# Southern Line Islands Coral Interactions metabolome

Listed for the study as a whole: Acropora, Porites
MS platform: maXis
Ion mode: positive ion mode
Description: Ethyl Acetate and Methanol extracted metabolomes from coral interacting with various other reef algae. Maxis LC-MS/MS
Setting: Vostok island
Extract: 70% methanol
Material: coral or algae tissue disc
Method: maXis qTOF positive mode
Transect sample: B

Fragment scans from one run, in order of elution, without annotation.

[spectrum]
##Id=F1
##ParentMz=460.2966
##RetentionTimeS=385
# mz abundance
417.234 999
418.231 205
287.171 186
309.112 183
261.125 167
337.116 167
104.103 164
145.994 161
119.086 158
306.062 158
146.989 154
211.091 154
258.264 151
105.066 148
159.034 142
337.269 142
172.944 139
191.080 139
380.946 139
400.230 139
281.113 135
349.131 135

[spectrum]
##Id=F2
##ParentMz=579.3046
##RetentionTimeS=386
# mz abundance
353.263 999
354.282 321
281.117 291
271.135 283
249.004 261
277.143 244
317.068 244
319.049 227
140.145 223
189.001 223
258.114 219
105.066 214
329.182 214
331.193 214
417.064 214
149.018 206
493.678 206
410.171 201
335.117 197
403.292 197
428.861 197
293.256 193

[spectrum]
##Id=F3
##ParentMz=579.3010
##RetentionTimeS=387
# mz abundance
353.264 999
562.380 409
199.087 397
354.263 397
212.978 349
371.074 313
133.085 307
249.004 307
243.205 289
64.909 277
245.217 271
347.180 271
351.834 271
525.330 271
354.302 265
355.274 259
301.143 253
330.727 247
343.152 247
379.084 247
140.141 241
271.267 241

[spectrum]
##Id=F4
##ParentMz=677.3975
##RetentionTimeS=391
# mz abundance
402.145 999
444.252 832
220.124 782
308.179 766
314.278 766
428.165 766
470.924 749
281.117 716
675.378 716
104.105 699
557.110 699
369.159 683
462.804 683
307.118 666
497.338 666
645.341 666
347.174 649
473.159 649
159.119 633
378.975 616
603.205 616
630.791 616

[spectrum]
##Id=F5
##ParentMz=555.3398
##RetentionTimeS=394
# mz abundance
289.153 999
98.988 148
290.153 132
233.089 101
251.109 97
239.236 86
179.179 77
291.160 75
248.155 73
177.025 71
253.143 69
472.258 67
111.117 62
124.083 62
137.138 62
161.060 62
234.103 62
109.103 61
110.036 61
275.211 60
424.222 60
391.849 58

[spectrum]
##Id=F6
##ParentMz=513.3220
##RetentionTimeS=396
# mz abundance
435.216 999
268.154 704
352.090 659
283.115 625
167.970 613
329.167 613
176.147 590
66.036 568
104.135 568
215.085 568
235.133 545
279.147 545
478.254 545
136.933 534
235.084 534
329.203 534
379.078 534
392.140 534
139.070 522
247.162 522
453.225 522
261.235 511

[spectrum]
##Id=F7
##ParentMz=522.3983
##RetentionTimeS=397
# mz abundance
236.147 999
435.221 759
271.129 565
237.153 528
453.218 405
478.260 384
504.363 371
104.107 363
243.291 301
417.208 297
302.970 223
144.103 215
190.959 215
248.255 215
479.296 215
223.114 210
299.171 210
216.973 206
272.131 206
415.156 206
454.238 206
237.102 202

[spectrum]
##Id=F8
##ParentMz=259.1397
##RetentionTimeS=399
# mz abundance
136.931 999
154.943 533
118.919 508
172.954 180
159.115 133
156.975 126
178.961 118
118.950 116
159.046 116
184.067 116
184.132 116
156.940 113
132.038 111
189.105 111
138.927 109
187.088 109
129.025 106
146.922 106
108.993 104
218.936 104
50.963 101
102.923 101

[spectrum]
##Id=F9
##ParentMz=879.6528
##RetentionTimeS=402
# mz abundance
440.311 999
441.315 285
397.269 221
504.340 146
422.299 144
505.345 100
482.355 88
442.311 78
398.279 58
506.356 48
104.105 41
423.298 35
97.101 33
369.951 32
379.257 29
439.307 27
276.749 27
462.376 27
438.469 26
417.284 26
422.124 26
317.302 24

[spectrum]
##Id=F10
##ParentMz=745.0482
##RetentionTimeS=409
# mz abundance
504.338 999
505.339 249
743.003 168
742.522 160
743.444 148
104.104 143
601.832 141
483.364 136
515.002 118
259.145 116
742.013 111
501.353 109
743.396 106
137.052 104
470.150 104
354.196 101
393.253 101
421.245 101
502.196 101
594.418 101
446.242 99
530.318 99

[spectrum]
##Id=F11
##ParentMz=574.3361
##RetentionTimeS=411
# mz abundance
389.307 999
297.180 509
271.129 370
445.271 354
173.025 309
289.150 235
135.114 232
133.105 203
231.212 200
286.311 193
518.365 180
159.132 171
191.185 171
258.268 171
341.186 168
478.043 164
261.155 161
475.761 158
312.162 155
416.196 155
137.094 151
185.076 151

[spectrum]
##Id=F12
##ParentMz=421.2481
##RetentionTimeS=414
# mz abundance
419.274 999
146.981 372
293.131 288
322.142 264
300.194 248
390.274 236
127.043 216
205.076 208
209.074 200
327.144 196
419.168 196
109.069 192
179.067 184
419.109 184
301.109 180
328.121 180
370.808 180
135.088 176
147.110 176
237.103 172
328.391 172
142.998 168

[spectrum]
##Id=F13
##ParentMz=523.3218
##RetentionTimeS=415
# mz abundance
273.145 999
271.129 414
274.147 237
272.132 118
106.065 61
236.147 50
271.161 47
145.101 38
270.310 37
291.155 29
275.152 28
272.315 27
128.059 24
323.297 24
121.106 23
276.152 23
112.117 22
259.286 22
318.146 22
131.086 22
225.128 22
226.216 22

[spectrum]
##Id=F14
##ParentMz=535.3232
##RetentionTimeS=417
# mz abundance
286.307 999
273.145 831
285.145 815
271.129 706
270.309 302
287.100 260
289.148 240
272.130 217
288.324 217
362.834 200
240.101 197
230.113 194
287.317 171
335.149 168
533.338 168
252.292 164
281.100 161
291.146 161
313.781 161
109.107 158
175.153 158
213.123 158

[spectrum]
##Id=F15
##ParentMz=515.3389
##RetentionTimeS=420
# mz abundance
271.128 999
270.313 641
459.282 284
315.150 200
165.074 172
413.050 129
221.147 127
263.085 127
265.101 124
271.168 124
201.099 122
512.832 119
146.989 117
333.147 117
263.123 114
265.246 114
253.102 112
263.201 112
497.320 112
389.245 109
251.118 107
280.153 107

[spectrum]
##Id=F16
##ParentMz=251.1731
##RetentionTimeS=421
# mz abundance
119.084 999
105.070 630
91.053 615
200.936 438
103.057 423
142.082 423
131.095 392
177.105 392
129.002 369
144.091 353
93.066 346
95.087 338
111.982 338
186.057 338
209.023 338
98.999 323
101.920 315
117.071 315
231.026 315
118.070 307
131.004 307
129.068 277

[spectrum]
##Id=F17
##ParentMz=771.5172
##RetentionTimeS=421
# mz abundance
652.500 999
331.077 802
374.224 786
630.926 753
375.241 721
123.079 704
499.324 688
389.250 671
495.280 671
406.250 655
488.328 655
373.254 639
693.210 622
769.367 622
393.080 606
327.354 590
406.278 590
708.803 590
678.941 573
759.143 573
299.148 557
366.094 557

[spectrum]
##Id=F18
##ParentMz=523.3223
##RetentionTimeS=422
# mz abundance
273.145 999
274.148 225
270.314 105
184.071 81
271.316 45
271.129 38
341.303 35
275.149 27
243.164 21
134.120 20

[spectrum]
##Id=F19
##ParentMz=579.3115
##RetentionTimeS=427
# mz abundance
301.141 999
270.316 256
302.143 174
331.224 166
303.147 115
287.048 107
310.132 107
317.235 105
333.140 101
138.105 100
393.246 100
199.157 98
252.144 98
327.138 98
374.343 98
293.149 96
335.120 92
232.155 90
115.056 88
255.085 88
111.076 86
226.942 86

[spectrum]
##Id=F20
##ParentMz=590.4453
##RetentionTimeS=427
# mz abundance
291.233 999
247.205 752
133.086 635
301.138 512
209.118 481
371.156 456
195.066 426
341.208 419
181.117 314
302.155 308
315.203 308
165.079 302
443.808 302
121.061 284
164.115 284
194.119 284
289.261 284
311.229 278
333.268 278
177.110 271
239.149 271
335.190 271

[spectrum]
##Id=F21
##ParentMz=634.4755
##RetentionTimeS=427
# mz abundance
133.088 999
247.205 776
270.315 523
291.221 405
159.119 376
177.110 359
543.212 329
349.179 306
404.191 306
273.143 300
334.228 300
537.761 300
309.109 288
165.094 276
181.087 270
271.313 270
377.243 270
286.316 264
334.137 264
501.323 264
535.193 264
356.230 259

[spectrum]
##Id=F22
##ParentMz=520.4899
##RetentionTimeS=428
# mz abundance
273.145 999
270.314 589
274.146 180
184.072 147
271.314 79
271.126 74
104.103 52
459.288 43
272.133 39
245.142 36
316.710 36
297.096 34
466.558 34
116.088 33
354.995 32
165.084 30
285.687 30
279.149 30
344.236 30
137.136 29
447.277 29
287.210 28

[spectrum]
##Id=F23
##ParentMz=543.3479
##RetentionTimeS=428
# mz abundance
293.171 999
273.145 678
294.170 453
270.314 438
297.178 414
291.238 321
295.182 321
541.330 321
165.090 318
267.188 318
540.343 240
293.128 232
487.291 228
104.106 217
451.175 205
541.575 205
332.981 201
227.124 197
319.227 190
447.757 190
202.159 186
177.106 182

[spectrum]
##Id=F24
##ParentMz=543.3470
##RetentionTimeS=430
# mz abundance
293.172 999
297.183 675
294.171 631
273.146 551
146.978 440
270.313 328
481.251 292
297.138 224
487.284 224
295.182 220
247.205 216
134.105 212
412.154 212
152.052 208
319.199 208
295.114 200
366.168 200
245.124 196
142.075 192
315.066 192
89.069 188
153.055 188

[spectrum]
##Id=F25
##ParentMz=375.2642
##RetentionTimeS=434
# mz abundance
155.053 999
162.956 966
215.080 949
123.086 868
195.066 868
337.211 819
105.068 802
261.143 802
84.962 786
175.084 786
177.081 786
345.134 769
128.985 753
176.110 753
248.145 737
133.101 720
172.079 720
177.930 720
185.124 720
196.118 704
239.072 704
192.950 688

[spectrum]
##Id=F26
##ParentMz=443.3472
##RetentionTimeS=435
# mz abundance
155.081 999
285.163 888
216.188 735
231.113 666
291.173 666
119.091 652
321.211 652
133.060 638
173.096 638
259.142 638
136.066 624
156.093 624
255.073 624
389.293 624
121.102 610
145.096 610
359.215 610
441.270 610
254.088 583
266.846 583
293.170 583
381.260 583

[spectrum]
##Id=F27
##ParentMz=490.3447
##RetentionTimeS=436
# mz abundance
447.283 999
487.358 229
449.280 207
446.269 168
448.289 150
488.366 143
429.267 135
149.135 112
159.001 110
120.966 106
169.105 106
377.279 106
305.220 104
405.228 101
163.072 99
367.146 99
330.835 97
381.144 97
184.067 95
286.313 95
461.123 95
463.240 95

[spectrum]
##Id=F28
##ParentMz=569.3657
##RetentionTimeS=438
# mz abundance
293.172 999
299.161 376
294.172 147
300.165 100
181.047 72
295.173 47
301.134 40
291.194 38
296.297 32
185.089 31
151.108 29
224.129 27
416.703 26
431.004 26
164.923 26
291.227 26
381.144 26
500.214 26
162.115 25
297.158 25
297.240 25
322.236 25

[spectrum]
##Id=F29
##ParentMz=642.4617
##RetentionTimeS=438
# mz abundance
366.332 999
371.266 863
132.099 715
299.159 364
247.144 352
637.086 329
369.239 324
640.489 312
108.082 301
135.113 295
445.137 278
254.136 273
286.310 273
376.326 273
284.169 267
443.845 267
367.353 261
372.267 261
385.743 261
392.240 256
369.174 250
373.257 250

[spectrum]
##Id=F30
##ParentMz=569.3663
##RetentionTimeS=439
# mz abundance
293.172 999
299.162 385
297.243 144
321.167 124
383.198 113
304.684 110
223.182 104
291.123 104
311.233 104
267.188 99
294.174 97
526.169 97
104.105 90
123.083 90
319.188 90
430.714 90
441.241 90
229.214 88
243.083 88
249.943 88
173.096 86
165.087 82

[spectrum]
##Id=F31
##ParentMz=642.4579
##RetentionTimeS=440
# mz abundance
371.256 999
389.261 422
372.259 379
366.330 292
104.107 261
367.339 231
640.424 198
371.695 181
390.272 174
105.113 168
228.124 161
365.146 161
293.176 158
474.806 158
357.218 151
309.158 148
299.160 144
330.201 144
370.242 144
306.149 137
468.292 137
369.239 134

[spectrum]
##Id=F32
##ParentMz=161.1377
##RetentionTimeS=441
# mz abundance
131.084 999
105.072 582
133.074 525
115.052 500
103.054 438
117.077 340
118.081 330
92.057 242
130.831 242
104.976 237
117.067 237
130.081 216
129.068 211
104.062 201
132.093 201
145.096 201
115.994 190
119.083 190
134.118 190
91.053 170
68.093 165
128.061 149

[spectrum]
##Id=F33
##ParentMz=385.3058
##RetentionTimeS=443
# mz abundance
273.144 999
179.044 476
206.075 422
223.108 414
254.990 398
176.115 390
199.969 390
212.133 390
204.933 359
252.140 351
226.162 336
135.074 328
348.934 328
128.993 320
187.117 320
290.888 320
317.174 320
108.086 312
251.111 312
276.160 312
180.145 304
194.113 304

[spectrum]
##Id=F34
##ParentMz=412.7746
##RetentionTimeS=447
# mz abundance
299.158 999
300.166 465
275.181 369
169.017 201
247.106 201
175.061 197
251.091 197
284.181 197
311.181 197
358.291 197
192.111 193
411.131 193
284.692 189
312.054 185
345.149 180
318.825 177
374.883 177
108.993 173
259.203 173
362.084 173
161.015 169
209.118 169

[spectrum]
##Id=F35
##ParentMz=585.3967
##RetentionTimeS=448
# mz abundance
309.204 999
299.160 648
311.159 195
300.167 184
519.303 162
310.210 156
308.204 151
131.084 143
308.074 140
563.361 135
355.194 132
232.104 129
301.140 126
138.063 123
192.870 123
360.230 123
548.191 123
312.167 121
554.383 121
583.325 121
261.177 118
311.252 115

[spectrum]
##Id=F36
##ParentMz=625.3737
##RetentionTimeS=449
# mz abundance
349.176 999
299.159 306
350.179 306
351.183 121
300.166 102
351.247 67
623.399 64
623.271 54
305.133 52
347.250 50
299.303 48
307.261 48
333.847 48
467.234 47
353.226 46
97.027 43
435.204 43
188.088 42
321.229 41
235.125 40
348.686 40
439.399 40

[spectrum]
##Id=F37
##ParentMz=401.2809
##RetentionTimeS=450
# mz abundance
399.306 999
147.114 553
121.119 386
199.157 366
184.121 346
228.119 346
273.119 340
114.092 333
106.087 320
161.164 320
347.126 313
242.947 306
193.078 300
199.061 300
286.305 300
109.097 293
135.117 293
222.087 293
171.112 286
223.147 286
131.004 280
105.064 273

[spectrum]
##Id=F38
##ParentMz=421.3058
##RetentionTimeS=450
# mz abundance
403.284 999
419.268 842
404.284 833
235.131 574
309.116 518
125.083 509
162.149 453
299.158 444
252.144 435
349.031 435
377.044 435
148.931 426
333.171 426
122.103 416
233.224 416
419.312 416
208.132 407
309.207 407
372.279 407
266.902 398
275.126 398
303.189 389

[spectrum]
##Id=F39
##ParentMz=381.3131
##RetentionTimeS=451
# mz abundance
179.140 999
349.273 753
293.211 697
175.150 507
95.084 497
171.112 430
287.237 420
123.080 400
331.265 379
123.116 374
117.073 333
191.143 333
223.202 302
350.271 271
173.133 266
229.181 266
265.237 266
107.085 261
194.168 261
204.146 261
215.037 261
131.091 256

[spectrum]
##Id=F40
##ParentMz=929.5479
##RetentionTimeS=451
# mz abundance
299.161 999
653.345 413
300.164 343
654.341 126
105.111 86
829.678 78
755.765 68
395.313 66
425.267 66
305.231 65
579.270 65
630.382 65
375.300 62
587.231 62
209.945 60
349.262 60
493.254 60
655.339 60
881.510 60
302.144 58
594.347 58
141.925 57

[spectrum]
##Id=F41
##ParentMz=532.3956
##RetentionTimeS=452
# mz abundance
473.302 999
104.109 596
299.154 479
532.390 473
124.075 467
474.308 350
439.062 327
301.131 304
313.112 292
130.997 286
123.117 280
286.314 280
401.315 280
414.047 275
319.181 269
439.229 269
462.287 269
175.130 263
253.097 263
393.329 263
90.120 251
232.123 251

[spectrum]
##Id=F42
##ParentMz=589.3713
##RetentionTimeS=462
# mz abundance
325.176 999
286.312 738
289.154 457
291.225 347
326.177 245
299.151 224
311.270 224
587.219 212
234.122 208
289.106 208
235.999 196
111.043 192
391.271 192
384.162 184
491.227 184
525.398 179
544.224 179
271.123 175
388.865 175
531.346 175
155.105 171
203.111 167

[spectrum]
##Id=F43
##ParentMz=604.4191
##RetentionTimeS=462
# mz abundance
325.176 999
302.210 385
326.181 298
303.206 212
301.140 211
108.087 84
173.060 75
336.886 70
395.871 70
155.068 68
299.153 68
533.266 68
156.093 66
181.076 65
496.300 65
519.171 65
592.795 65
305.128 63
307.114 63
107.081 62
261.142 62
276.759 62

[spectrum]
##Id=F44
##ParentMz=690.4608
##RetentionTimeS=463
# mz abundance
388.245 999
392.319 246
389.249 220
325.172 131
221.166 118
391.249 104
387.142 77
341.182 75
390.252 74
361.232 66
250.174 65
388.103 63
323.161 59
176.147 54
262.178 54
386.161 54
388.142 54
550.794 54
357.252 53
391.279 53
393.198 53
608.245 53

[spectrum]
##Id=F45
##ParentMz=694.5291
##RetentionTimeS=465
# mz abundance
392.310 999
262.178 578
325.176 531
207.164 270
326.176 237
374.295 237
393.317 231
391.229 213
290.209 205
391.199 187
391.275 157
390.264 151
301.182 145
391.259 145
591.500 145
379.331 142
388.256 142
503.217 142
666.524 142
212.171 139
393.000 139
413.013 139

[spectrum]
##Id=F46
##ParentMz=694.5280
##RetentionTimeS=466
# mz abundance
391.242 999
392.309 809
393.313 670
325.173 519
262.178 374
392.247 232
263.181 223
389.245 205
374.302 181
260.248 178
207.213 154
394.228 154
304.211 148
222.136 145
462.105 145
606.219 142
353.196 136
323.203 133
390.250 133
109.098 130
393.230 130
630.729 130

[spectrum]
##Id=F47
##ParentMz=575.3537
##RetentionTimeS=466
# mz abundance
325.174 999
326.177 562
273.141 370
271.131 240
274.143 237
273.994 211
443.090 211
253.865 207
270.316 192
327.180 185
164.083 181
272.129 181
286.306 181
331.305 181
417.344 181
179.105 178
431.296 178
509.299 178
275.134 174
370.271 174
531.211 174
433.887 170

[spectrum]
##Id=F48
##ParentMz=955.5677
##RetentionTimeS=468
# mz abundance
325.176 999
326.180 269
327.180 154
653.349 106
232.999 85
193.193 82
324.924 63
655.701 59
374.293 58
653.424 58
643.283 56
349.151 55
475.300 54
323.192 52
170.069 49
587.783 49
251.739 48
364.815 48
359.184 46
609.350 46
437.215 45
765.054 45

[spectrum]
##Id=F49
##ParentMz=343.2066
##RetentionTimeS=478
# mz abundance
105.002 999
107.081 917
91.057 819
147.033 819
169.105 803
110.972 786
151.042 786
217.055 786
122.845 770
165.030 770
270.707 754
185.105 737
129.070 720
236.060 720
180.047 688
295.164 688
167.072 671
175.084 671
193.094 671
209.080 671
131.002 655
157.037 655

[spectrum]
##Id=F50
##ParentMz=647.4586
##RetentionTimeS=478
# mz abundance
343.194 999
344.196 303
361.201 259
327.211 147
321.254 120
328.216 120
328.731 107
347.191 105
345.228 93
301.224 86
421.263 86
645.451 86
226.136 81
242.876 81
283.103 81
585.403 81
345.193 80
199.147 78
359.189 76
421.290 76
385.239 75
513.116 71

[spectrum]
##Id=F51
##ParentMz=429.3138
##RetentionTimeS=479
# mz abundance
205.122 999
343.189 512
196.118 487
177.081 444
236.213 435
258.998 393
265.126 393
165.161 384
149.009 376
255.117 376
393.186 376
143.082 359
184.075 359
387.148 359
140.032 341
185.076 341
240.150 341
289.180 341
105.068 333
109.070 333
153.047 333
388.233 333

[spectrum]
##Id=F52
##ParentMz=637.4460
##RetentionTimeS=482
# mz abundance
455.209 999
325.226 803
581.256 786
591.307 769
193.069 753
379.316 720
277.173 704
281.130 704
319.191 704
421.323 704
216.897 687
325.168 687
333.163 687
391.231 687
421.259 687
334.158 671
349.165 671
494.226 671
582.255 671
315.168 655
497.156 655
579.255 655

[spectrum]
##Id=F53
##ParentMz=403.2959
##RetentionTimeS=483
# mz abundance
361.203 999
401.297 632
313.231 484
184.094 460
204.000 406
109.124 398
229.124 390
290.200 390
137.134 367
245.102 359
329.186 359
345.201 359
343.223 351
211.063 343
363.289 336
392.287 336
203.089 328
387.250 328
133.101 312
206.134 304
293.218 304
291.225 297

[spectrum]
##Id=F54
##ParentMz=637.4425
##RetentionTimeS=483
# mz abundance
335.219 999
349.205 528
187.082 512
196.149 463
295.163 414
414.763 414
525.193 414
362.262 406
267.120 398
363.232 398
392.776 398
473.268 398
324.157 382
333.301 382
329.215 374
363.176 374
155.102 366
337.135 366
385.262 357
573.483 357
117.086 349
337.299 349

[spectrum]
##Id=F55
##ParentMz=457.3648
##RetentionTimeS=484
# mz abundance
343.190 999
121.113 524
391.129 524
363.297 465
96.045 435
267.168 435
288.101 435
389.242 435
347.197 425
391.318 425
313.154 415
401.267 415
137.057 406
199.176 406
455.325 406
239.189 396
295.072 376
175.119 366
369.205 356
209.080 346
272.317 346
319.181 346

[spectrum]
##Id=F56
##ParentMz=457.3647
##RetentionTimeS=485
# mz abundance
343.191 999
280.137 932
112.083 916
247.091 832
175.037 816
121.111 799
123.041 799
123.079 783
344.193 766
257.150 750
107.085 733
112.981 733
115.079 733
371.281 716
247.128 699
341.211 699
361.200 699
111.081 666
193.083 666
391.176 666
311.079 649
144.103 633

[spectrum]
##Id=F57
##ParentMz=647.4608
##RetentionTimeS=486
# mz abundance
343.195 999
335.219 561
361.201 356
344.202 312
336.222 248
370.218 141
645.381 134
377.317 132
362.200 128
333.281 124
645.426 122
291.055 110
172.124 108
174.141 103
376.327 93
149.160 91
121.104 89
462.270 89
321.197 87
410.289 87
239.060 85
347.157 85

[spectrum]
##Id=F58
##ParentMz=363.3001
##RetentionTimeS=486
# mz abundance
179.140 999
133.108 284
139.118 275
221.044 244
131.093 231
135.077 231
123.079 222
143.972 222
180.142 218
225.180 209
152.961 204
165.128 204
193.006 200
342.367 200
111.085 195
275.212 195
93.067 191
128.981 191
307.248 191
314.261 191
173.134 186
250.148 186

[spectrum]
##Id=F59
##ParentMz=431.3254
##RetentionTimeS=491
# mz abundance
237.140 999
200.025 979
271.122 922
332.150 903
302.146 865
318.288 865
311.223 826
175.147 807
258.156 807
326.706 807
348.180 807
179.025 768
197.128 768
321.275 749
230.122 730
133.021 711
217.113 692
360.241 692
123.112 673
403.174 673
191.014 653
111.118 634

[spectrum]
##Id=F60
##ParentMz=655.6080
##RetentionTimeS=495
# mz abundance
339.285 999
340.289 299
335.219 155
336.219 138
653.344 105
403.277 88
653.135 84
339.111 80
351.237 80
345.208 78
377.260 77
147.105 75
376.316 73
203.063 70
149.130 69
339.144 69
423.225 69
434.290 69
491.385 69
343.178 67
362.209 67
527.403 67

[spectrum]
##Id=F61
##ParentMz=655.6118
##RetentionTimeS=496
# mz abundance
339.287 999
335.216 395
336.225 304
117.092 189
351.218 173
340.288 166
652.399 160
347.105 120
223.123 113
177.111 109
357.196 107
516.789 107
136.015 104
295.190 104
423.226 104
181.125 102
341.301 102
611.373 102
637.280 102
461.359 100
296.205 98
471.417 95

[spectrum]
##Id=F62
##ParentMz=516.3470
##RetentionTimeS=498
# mz abundance
457.317 999
514.367 719
266.142 659
255.207 549
429.374 549
404.195 539
413.330 539
376.060 519
194.050 509
248.131 509
275.186 509
203.120 490
309.131 490
111.005 479
467.755 479
193.125 460
381.157 460
123.075 450
261.117 450
458.299 450
344.183 430
391.264 420

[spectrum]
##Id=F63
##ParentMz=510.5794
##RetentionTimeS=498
# mz abundance
508.541 999
335.129 165
258.279 156
321.169 156
417.200 149
402.309 143
172.090 140
262.082 140
108.085 137
109.100 137
254.282 137
296.062 137
390.260 134
209.112 131
245.224 131
451.278 131
453.348 131
493.555 131
508.291 131
313.214 128
421.169 128
136.008 125
